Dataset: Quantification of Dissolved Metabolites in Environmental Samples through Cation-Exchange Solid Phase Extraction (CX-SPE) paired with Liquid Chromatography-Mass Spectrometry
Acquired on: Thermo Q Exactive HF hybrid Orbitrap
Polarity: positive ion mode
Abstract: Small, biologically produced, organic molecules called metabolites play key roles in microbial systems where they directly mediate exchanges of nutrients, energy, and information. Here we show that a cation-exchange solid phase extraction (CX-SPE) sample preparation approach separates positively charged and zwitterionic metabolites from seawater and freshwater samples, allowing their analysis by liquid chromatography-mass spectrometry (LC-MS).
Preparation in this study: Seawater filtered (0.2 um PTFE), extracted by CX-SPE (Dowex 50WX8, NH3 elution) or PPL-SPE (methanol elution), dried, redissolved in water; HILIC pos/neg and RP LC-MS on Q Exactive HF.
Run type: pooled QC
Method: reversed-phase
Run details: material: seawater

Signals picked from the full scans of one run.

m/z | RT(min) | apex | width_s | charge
177.091 | 5.58 | 9.9e4 | 4 | -
188.564 | 5.59 | 3.8e5 | 2 | -
258.149 | 5.59 | 1.5e5 | 55 | -
308.128 | 5.59 | 7.8e4 | 6 | -
339.158 | 5.60 | 8.4e4 | 3 | -
296.141 | 5.60 | 8.2e4 | 2 | -
244.227 | 5.61 | 1.2e5 | 4 | -
310.223 | 5.62 | 9.9e4 | 6 | -
315.178 | 5.63 | 1.4e5 | 6 | 1
293.196 | 5.63 | 1.4e5 | 6 | -
249.095 | 5.64 | 3.1e5 | 3 | -
230.139 | 5.64 | 2.7e5 | 3 | 1
243.088 | 5.65 | 2.1e5 | 3 | -
166.086 | 5.65 | 8.2e4 | 6 | -
138.091 | 5.66 | 8.9e4 | 5 | -
105.034 | 5.66 | 8.7e4 | 4 | -
181.086 | 5.66 | 8.5e4 | 4 | -
162.091 | 5.68 | 2.8e5 | 5 | 1
188.564 | 5.68 | 4.0e5 | 6 | -
217.089 | 5.68 | 1.4e5 | 8 | -
124.112 | 5.69 | 9.1e4 | 3 | -
205.144 | 5.69 | 1.8e5 | 4 | -
453.344 | 5.70 | 1.2e5 | 3 | -
227.125 | 5.70 | 1.1e5 | 3 | -
250.201 | 5.70 | 8.9e4 | 3 | -
222.170 | 5.70 | 7.7e4 | 4 | -
188.564 | 5.72 | 4.2e5 | 8 | -
312.160 | 5.74 | 1.1e5 | 3 | -
322.186 | 5.74 | 9.2e4 | 3 | -
250.051 | 5.74 | 8.1e4 | 4 | -
346.175 | 5.75 | 1.1e5 | 3 | -
166.123 | 5.76 | 5.8e5 | 7 | 1
139.112 | 5.77 | 1.0e5 | 8 | -
179.070 | 5.77 | 8.4e4 | 5 | -
109.065 | 5.78 | 1.3e5 | 5 | -
207.065 | 5.78 | 1.1e5 | 3 | -
151.112 | 5.78 | 1.2e5 | 5 | -
240.150 | 5.80 | 1.2e5 | 3 | -
171.138 | 5.80 | 2.3e5 | 3 | 1
261.113 | 5.81 | 7.7e4 | 3 | -
218.157 | 5.82 | 1.3e5 | 68 | -
191.070 | 5.83 | 8.7e4 | 3 | -
181.122 | 5.83 | 8.8e4 | 5 | -
244.191 | 5.84 | 8.3e4 | 3 | -
199.133 | 5.84 | 7.8e4 | 4 | -
217.089 | 5.87 | 1.6e5 | 36 | -
356.132 | 5.88 | 1.1e5 | 2 | -
180.138 | 5.88 | 2.4e5 | 6 | -
174.092 | 5.89 | 1.6e5 | 4 | -
288.217 | 5.89 | 8.3e4 | 3 | -
188.564 | 5.91 | 4.1e5 | 17 | -
200.147 | 5.94 | 5.7e5 | 92 | -
284.128 | 5.94 | 1.2e5 | 44 | -
273.207 | 5.94 | 1.1e5 | 6 | 2
280.176 | 5.94 | 7.7e4 | 3 | -
177.091 | 5.95 | 1.2e5 | 5 | -
102.028 | 5.95 | 8.8e4 | 22 | -
162.091 | 5.95 | 1.5e5 | 9 | -
230.175 | 5.96 | 6.3e5 | 3 | 1
151.075 | 5.98 | 3.3e5 | 3 | -
164.107 | 5.98 | 7.7e4 | 4 | -
246.149 | 5.99 | 2.4e5 | 3 | 2
305.147 | 5.99 | 1.3e5 | 3 | -
141.030 | 5.99 | 1.1e5 | 3 | -
223.039 | 5.99 | 7.7e4 | 20 | -
227.103 | 6.00 | 5.1e5 | 3 | 1
328.223 | 6.00 | 3.9e5 | 3 | 1
246.113 | 6.00 | 2.4e5 | 3 | 1
283.165 | 6.00 | 2.3e5 | 3 | -
191.045 | 6.01 | 9.3e4 | 3 | -
384.296 | 6.02 | 9.7e4 | 6 | -
389.251 | 6.03 | 1.2e5 | 6 | 1
175.075 | 6.04 | 1.9e5 | 6 | 1
221.074 | 6.08 | 2.1e5 | 4 | 1
198.185 | 6.08 | 1.6e5 | 31 | 1
187.133 | 6.08 | 1.3e5 | 3 | -
123.117 | 6.08 | 8.3e4 | 4 | -
286.180 | 6.08 | 9.9e4 | 3 | -
102.027 | 6.08 | 7.8e4 | 6 | -
204.138 | 6.09 | 3.0e5 | 4 | 1
315.158 | 6.11 | 8.7e4 | 2 | -
149.060 | 6.11 | 2.4e5 | 3 | -
210.185 | 6.11 | 1.7e5 | 5 | -
287.070 | 6.11 | 1.4e5 | 3 | -
164.552 | 6.11 | 1.0e5 | 3 | -
333.076 | 6.11 | 8.0e4 | 3 | -
121.029 | 6.12 | 8.0e4 | 3 | -
191.107 | 6.14 | 1.3e5 | 4 | -
213.037 | 6.14 | 8.9e4 | 3 | -
195.084 | 6.15 | 1.8e5 | 4 | -
144.138 | 6.15 | 6.2e5 | 4 | 1
268.170 | 6.15 | 3.0e5 | 3 | 1
422.142 | 6.15 | 2.9e5 | 3 | 1
183.989 | 6.15 | 7.5e4 | 12 | -
163.039 | 6.17 | 1.5e5 | 3 | -
188.564 | 6.17 | 4.0e5 | 4 | -
236.165 | 6.17 | 3.2e5 | 4 | 1
206.081 | 6.17 | 2.6e5 | 3 | 1
194.154 | 6.18 | 1.0e5 | 5 | -
195.138 | 6.19 | 8.3e4 | 8 | -
421.093 | 6.21 | 2.8e5 | 3 | 1
213.091 | 6.21 | 2.7e5 | 4 | -
225.094 | 6.21 | 1.8e5 | 6 | -
188.564 | 6.23 | 4.1e5 | 9 | -
233.201 | 6.24 | 1.6e5 | 62 | -
217.078 | 6.25 | 1.2e5 | 3 | -
176.071 | 6.26 | 1.9e5 | 3 | -
156.991 | 6.27 | 1.7e5 | 167 | -
210.197 | 6.27 | 9.7e4 | 4 | -
166.086 | 6.27 | 9.1e4 | 7 | -
356.132 | 6.27 | 1.7e5 | 3 | 1
235.076 | 6.27 | 1.0e5 | 3 | -
203.128 | 6.28 | 2.4e5 | 3 | -
162.068 | 6.28 | 2.0e5 | 2 | -
182.581 | 6.28 | 1.7e5 | 3 | -
139.112 | 6.28 | 1.5e5 | 8 | -
323.128 | 6.28 | 1.4e5 | 3 | -
185.117 | 6.28 | 1.2e5 | 3 | -
282.102 | 6.28 | 1.0e5 | 2 | -
205.123 | 6.28 | 6.3e5 | 3 | 1
151.075 | 6.29 | 1.5e5 | 4 | -
149.096 | 6.31 | 2.5e5 | 4 | -
167.107 | 6.31 | 2.4e5 | 4 | -
189.091 | 6.32 | 1.7e5 | 4 | -
165.091 | 6.32 | 9.7e4 | 4 | -
421.093 | 6.32 | 5.4e5 | 5 | 1
175.075 | 6.33 | 2.1e5 | 3 | -
243.065 | 6.34 | 1.2e5 | 3 | -
225.055 | 6.34 | 1.2e5 | 3 | -
102.028 | 6.34 | 1.0e5 | 14 | -
214.069 | 6.34 | 8.5e4 | 10 | -
198.149 | 6.34 | 3.4e5 | 3 | 1
216.160 | 6.34 | 1.8e5 | 3 | -
195.138 | 6.34 | 8.1e4 | 4 | -
102.533 | 6.35 | 4.1e5 | 54 | -
195.084 | 6.35 | 8.4e4 | 5 | -
94.547 | 6.35 | 7.9e4 | 28 | -
296.141 | 6.35 | 1.0e5 | 3 | -
158.154 | 6.35 | 8.6e4 | 5 | -
180.138 | 6.36 | 2.5e5 | 6 | 1
200.074 | 6.37 | 4.5e5 | 3 | 1
181.054 | 6.37 | 3.3e5 | 3 | 2
255.159 | 6.37 | 2.6e5 | 4 | 1
147.081 | 6.38 | 8.0e4 | 4 | -
163.075 | 6.39 | 2.2e5 | 4 | -
181.090 | 6.39 | 1.3e5 | 23 | -
188.563 | 6.40 | 4.2e5 | 4 | -
177.091 | 6.40 | 2.0e5 | 3 | -
202.217 | 6.40 | 1.5e5 | 3 | -
356.132 | 6.40 | 1.3e5 | 3 | -
205.086 | 6.41 | 1.3e5 | 3 | -
214.943 | 6.41 | 9.7e4 | 86 | -
113.036 | 6.41 | 1.2e5 | 11 | -
209.043 | 6.42 | 2.5e5 | 98 | -
102.092 | 6.42 | 2.2e5 | 16 | -
137.988 | 6.42 | 2.1e5 | 192 | -
125.038 | 6.42 | 2.0e5 | 222 | -
183.525 | 6.42 | 6.7e5 | 2 | -
184.818 | 6.42 | 6.4e5 | 2 | -
193.615 | 6.42 | 5.2e5 | 4 | -
157.029 | 6.42 | 2.2e5 | 121 | -
192.062 | 6.42 | 1.6e5 | 103 | -
210.205 | 6.42 | 1.3e5 | 40 | -
244.170 | 6.42 | 1.1e5 | 3 | -
166.159 | 6.42 | 1.1e5 | 3 | -
184.523 | 6.42 | 1.0e5 | 2 | -
278.910 | 6.42 | 9.3e4 | 68 | -
185.826 | 6.42 | 7.7e4 | 2 | -
184.816 | 6.43 | 4.3e5 | 2 | -
190.979 | 6.43 | 3.8e5 | 266 | -
111.541 | 6.43 | 3.7e5 | 13 | -
101.985 | 6.43 | 1.8e5 | 218 | -
194.975 | 6.43 | 1.6e5 | 235 | -
389.314 | 6.43 | 1.6e5 | 3 | -
103.038 | 6.43 | 1.5e5 | 14 | -
187.177 | 6.43 | 9.7e4 | 3 | -
193.974 | 6.43 | 9.5e4 | 7 | -
183.937 | 6.43 | 8.8e4 | 3 | -
158.986 | 6.43 | 8.8e4 | 11 | -
174.995 | 6.43 | 8.6e4 | 114 | -
257.259 | 6.43 | 8.5e4 | 2 | -
309.149 | 6.43 | 3.1e5 | 3 | 1
223.039 | 6.43 | 2.1e5 | 4 | -
95.044 | 6.43 | 1.6e5 | 96 | -
283.274 | 6.43 | 1.3e5 | 3 | -
124.041 | 6.44 | 1.8e5 | 204 | -
217.089 | 6.44 | 1.5e5 | 17 | -
165.113 | 6.44 | 1.3e5 | 2 | -
153.033 | 6.44 | 1.1e5 | 355 | -
152.036 | 6.44 | 1.0e5 | 142 | -
195.101 | 6.44 | 8.2e4 | 3 | -
110.519 | 6.44 | 8.2e4 | 22 | -
356.186 | 6.44 | 2.2e5 | 11 | 1
152.995 | 6.44 | 2.2e5 | 237 | -
282.131 | 6.44 | 1.4e5 | 69 | -
223.041 | 6.44 | 1.4e5 | 4 | -
350.175 | 6.44 | 1.3e5 | 3 | -
207.155 | 6.44 | 1.3e5 | 3 | -
186.019 | 6.44 | 8.4e4 | 176 | -
114.559 | 6.44 | 7.8e4 | 5 | -
192.976 | 6.45 | 2.4e5 | 264 | -
183.527 | 6.45 | 1.2e5 | 1 | -
178.991 | 6.45 | 8.7e4 | 196 | -
167.999 | 6.45 | 1.2e5 | 118 | -
438.083 | 6.45 | 1.1e5 | 16 | -
188.563 | 6.46 | 4.0e5 | 13 | -
155.994 | 6.46 | 1.3e5 | 228 | -
226.086 | 6.46 | 1.1e5 | 2 | -
195.994 | 6.46 | 9.8e4 | 89 | -
94.547 | 6.46 | 8.0e4 | 10 | -
199.030 | 6.47 | 5.5e5 | 220 | -
171.035 | 6.47 | 4.0e5 | 236 | -
234.170 | 6.47 | 2.4e5 | 3 | -
156.991 | 6.47 | 1.5e5 | 525 | -
102.028 | 6.47 | 9.9e4 | 8 | -
116.071 | 6.48 | 1.6e5 | 5 | -
251.070 | 6.49 | 1.2e5 | 2 | -
201.131 | 6.49 | 9.0e4 | 93 | -
111.021 | 6.49 | 4.0e5 | 12 | -
232.097 | 6.50 | 1.0e5 | 3 | -
254.081 | 6.50 | 1.2e5 | 3 | -
102.041 | 6.50 | 1.1e5 | 2 | -
189.091 | 6.51 | 2.2e5 | 3 | 1
271.097 | 6.51 | 1.3e5 | 3 | -
214.070 | 6.51 | 8.1e4 | 2 | -
253.086 | 6.51 | 1.2e5 | 3 | -
102.028 | 6.51 | 9.9e4 | 7 | -
169.122 | 6.51 | 9.6e4 | 7 | -
163.075 | 6.52 | 3.5e5 | 4 | -
165.091 | 6.52 | 3.1e5 | 3 | 1
193.086 | 6.52 | 9.2e4 | 4 | -
201.037 | 6.53 | 7.9e4 | 3 | -
273.058 | 6.54 | 1.4e5 | 2 | -
175.075 | 6.54 | 1.0e5 | 4 | -
254.118 | 6.54 | 8.4e4 | 2 | -
209.100 | 6.55 | 1.0e5 | 4 | -
204.102 | 6.57 | 2.0e5 | 3 | 1
330.264 | 6.57 | 1.2e5 | 3 | -
102.092 | 6.58 | 1.5e5 | 2 | -
227.107 | 6.58 | 2.3e5 | 3 | 1
159.081 | 6.59 | 1.8e5 | 4 | -
230.085 | 6.61 | 3.7e5 | 3 | 1
196.059 | 6.62 | 1.6e5 | 3 | -
183.989 | 6.62 | 7.9e4 | 9 | -
193.068 | 6.63 | 1.4e5 | 3 | -
180.138 | 6.63 | 2.3e5 | 5 | 1
102.092 | 6.63 | 1.4e5 | 2 | -
173.165 | 6.64 | 5.3e5 | 3 | 1
200.165 | 6.64 | 9.1e4 | 9 | -
193.086 | 6.64 | 8.7e4 | 4 | -
178.123 | 6.66 | 1.1e5 | 5 | -
209.100 | 6.67 | 1.7e5 | 5 | -
305.207 | 6.67 | 1.0e5 | 63 | -
102.041 | 6.67 | 9.9e4 | 17 | -
176.107 | 6.67 | 1.8e5 | 5 | -
217.089 | 6.68 | 1.3e5 | 2 | -
253.086 | 6.68 | 7.9e4 | 4 | -
194.064 | 6.69 | 4.6e5 | 4 | -
158.154 | 6.69 | 3.1e5 | 5 | 1
188.107 | 6.70 | 2.0e5 | 4 | 1
195.533 | 6.70 | 1.5e5 | 2 | -
198.055 | 6.70 | 1.3e5 | 4 | -
225.091 | 6.70 | 8.9e4 | 3 | -
102.092 | 6.71 | 1.4e5 | 7 | -
102.028 | 6.71 | 8.9e4 | 10 | -
163.112 | 6.72 | 1.5e5 | 8 | -
210.185 | 6.72 | 4.4e5 | 6 | 1
231.102 | 6.73 | 2.0e5 | 3 | 1
217.089 | 6.73 | 1.2e5 | 5 | -
171.138 | 6.73 | 8.3e4 | 4 | -
153.128 | 6.73 | 7.6e4 | 4 | -
222.091 | 6.74 | 7.9e4 | 3 | -
200.107 | 6.76 | 1.1e5 | 4 | -
192.138 | 6.76 | 9.0e4 | 9 | -
309.254 | 6.76 | 8.0e4 | 3 | -
109.023 | 6.76 | 2.6e5 | 206 | -
235.097 | 6.77 | 1.0e5 | 4 | -
188.071 | 6.77 | 7.7e4 | 3 | -
235.181 | 6.78 | 9.7e4 | 3 | -
254.175 | 6.80 | 1.4e5 | 3 | -
299.233 | 6.80 | 1.2e5 | 3 | -
270.116 | 6.80 | 8.2e4 | 3 | -
271.202 | 6.80 | 8.1e4 | 3 | -
217.089 | 6.81 | 1.2e5 | 8 | -
165.058 | 6.81 | 8.8e4 | 3 | -
253.090 | 6.81 | 8.6e4 | 3 | -
187.127 | 6.81 | 3.0e5 | 98 | -
249.206 | 6.81 | 1.2e5 | 5 | -
102.092 | 6.82 | 1.4e5 | 4 | -
194.064 | 6.83 | 3.0e5 | 4 | 1
189.091 | 6.83 | 1.7e5 | 4 | -
223.125 | 6.84 | 3.9e5 | 3 | 1
135.096 | 6.84 | 8.6e4 | 2 | -
231.102 | 6.84 | 8.1e4 | 5 | -
134.090 | 6.85 | 2.4e5 | 1 | -
394.202 | 6.85 | 1.0e5 | 9 | 1
195.118 | 6.86 | 1.4e5 | 3 | -
309.254 | 6.86 | 7.7e4 | 3 | -
102.092 | 6.86 | 1.5e5 | 5 | -
134.090 | 6.87 | 5.8e5 | 2 | -
211.596 | 6.87 | 1.7e5 | 3 | 2
302.186 | 6.87 | 1.6e5 | 3 | 1
225.196 | 6.88 | 5.7e5 | 9 | 1
133.084 | 6.88 | 3.4e5 | 2 | -
301.179 | 6.88 | 2.6e5 | 3 | -
135.097 | 6.88 | 2.2e5 | 3 | -
219.138 | 6.88 | 7.8e4 | 5 | -
230.096 | 6.88 | 1.1e5 | 2 | -
191.107 | 6.88 | 8.2e4 | 5 | -
299.160 | 6.88 | 7.7e4 | 2 | -
230.085 | 6.89 | 2.2e5 | 4 | -
196.059 | 6.89 | 2.0e5 | 3 | 2
130.533 | 6.89 | 1.1e5 | 54 | -
294.999 | 6.89 | 8.8e4 | 3 | -
150.085 | 6.89 | 8.4e4 | 4 | -
250.609 | 6.89 | 1.1e5 | 3 | 2
211.133 | 6.89 | 1.1e5 | 4 | -
312.196 | 6.89 | 8.0e4 | 16 | -
102.028 | 6.91 | 9.3e4 | 11 | -
209.100 | 6.91 | 2.7e5 | 4 | -
190.086 | 6.91 | 8.8e4 | 3 | -
102.092 | 6.92 | 1.5e5 | 3 | -
130.065 | 6.92 | 1.1e5 | 4 | -
181.122 | 6.92 | 3.8e5 | 4 | 1
284.186 | 6.92 | 2.6e5 | 4 | 1
221.163 | 6.92 | 2.5e5 | 3 | 1
105.034 | 6.92 | 1.3e5 | 3 | -
259.133 | 6.92 | 8.6e4 | 3 | -
200.178 | 6.93 | 1.6e5 | 3 | -
262.189 | 6.93 | 1.2e5 | 3 | -
188.564 | 6.94 | 4.0e5 | 7 | -
205.086 | 6.94 | 2.8e5 | 3 | 1
227.128 | 6.94 | 1.4e5 | 3 | -
226.180 | 6.94 | 8.9e4 | 3 | -
350.175 | 6.95 | 9.9e4 | 19 | -
175.076 | 6.96 | 1.5e5 | 4 | -
246.170 | 6.97 | 1.7e5 | 3 | -
246.243 | 6.99 | 8.3e4 | 8 | -
163.112 | 7.00 | 1.7e5 | 5 | -
188.564 | 7.01 | 3.9e5 | 3 | -
203.107 | 7.01 | 9.4e4 | 12 | -
105.034 | 7.04 | 1.7e5 | 3 | -
102.092 | 7.04 | 1.4e5 | 5 | -
180.068 | 7.04 | 1.0e5 | 3 | -
284.186 | 7.04 | 5.9e5 | 3 | 1
336.196 | 7.04 | 4.9e5 | 3 | 1
155.107 | 7.04 | 1.2e5 | 4 | -
209.100 | 7.04 | 1.1e5 | 5 | -
438.083 | 7.05 | 4.1e5 | 11 | 1
183.065 | 7.05 | 3.4e5 | 3 | 1
189.091 | 7.05 | 2.2e5 | 3 | 1
109.102 | 7.05 | 1.3e5 | 5 | -
185.154 | 7.06 | 3.9e5 | 3 | -
155.034 | 7.06 | 1.1e5 | 3 | -
188.564 | 7.06 | 4.3e5 | 8 | -
299.092 | 7.06 | 1.1e5 | 10 | -
157.122 | 7.07 | 2.6e5 | 3 | -
241.141 | 7.07 | 2.0e5 | 3 | -
230.096 | 7.07 | 1.5e5 | 3 | -
153.091 | 7.07 | 8.4e4 | 4 | -
280.147 | 7.07 | 7.6e4 | 2 | -
191.107 | 7.07 | 1.9e5 | 4 | -
300.217 | 7.07 | 1.4e5 | 3 | -
110.521 | 7.07 | 1.0e5 | 139 | -
227.070 | 7.07 | 7.7e4 | 3 | -
102.092 | 7.08 | 1.6e5 | 8 | -
229.068 | 7.08 | 1.0e5 | 4 | -
286.958 | 7.08 | 1.4e5 | 3 | -
284.961 | 7.08 | 1.4e5 | 3 | -
219.102 | 7.08 | 1.1e5 | 8 | -
272.186 | 7.09 | 1.2e5 | 3 | -
102.041 | 7.09 | 9.7e4 | 19 | -
361.144 | 7.10 | 7.8e4 | 7 | -
411.090 | 7.10 | 2.1e5 | 3 | 1
102.028 | 7.10 | 8.5e4 | 5 | -
233.111 | 7.13 | 2.3e5 | 30 | 1
188.107 | 7.14 | 2.1e5 | 4 | 1
302.115 | 7.14 | 1.7e5 | 3 | -
257.057 | 7.14 | 9.4e4 | 3 | -
274.084 | 7.14 | 9.0e4 | 3 | -
111.021 | 7.15 | 3.8e5 | 59 | -
278.118 | 7.16 | 7.9e4 | 4 | -
220.079 | 7.17 | 1.4e5 | 46 | -
284.175 | 7.17 | 1.4e5 | 3 | 1
178.123 | 7.17 | 1.3e5 | 4 | -
256.046 | 7.18 | 2.1e5 | 24 | 1
203.107 | 7.18 | 2.1e5 | 3 | -
218.152 | 7.18 | 1.1e5 | 3 | -
259.178 | 7.18 | 8.6e4 | 3 | -
186.091 | 7.18 | 7.9e4 | 3 | -
336.160 | 7.19 | 2.8e5 | 9 | 1
241.086 | 7.19 | 2.5e5 | 3 | 1
102.028 | 7.19 | 1.1e5 | 8 | -
108.081 | 7.20 | 8.5e4 | 65 | -
217.144 | 7.21 | 2.9e5 | 3 | 1
189.589 | 7.21 | 1.7e5 | 2 | -
153.128 | 7.21 | 1.2e5 | 3 | -
211.079 | 7.21 | 1.2e5 | 3 | -
190.123 | 7.21 | 8.4e4 | 3 | -
212.165 | 7.21 | 3.5e5 | 3 | 1
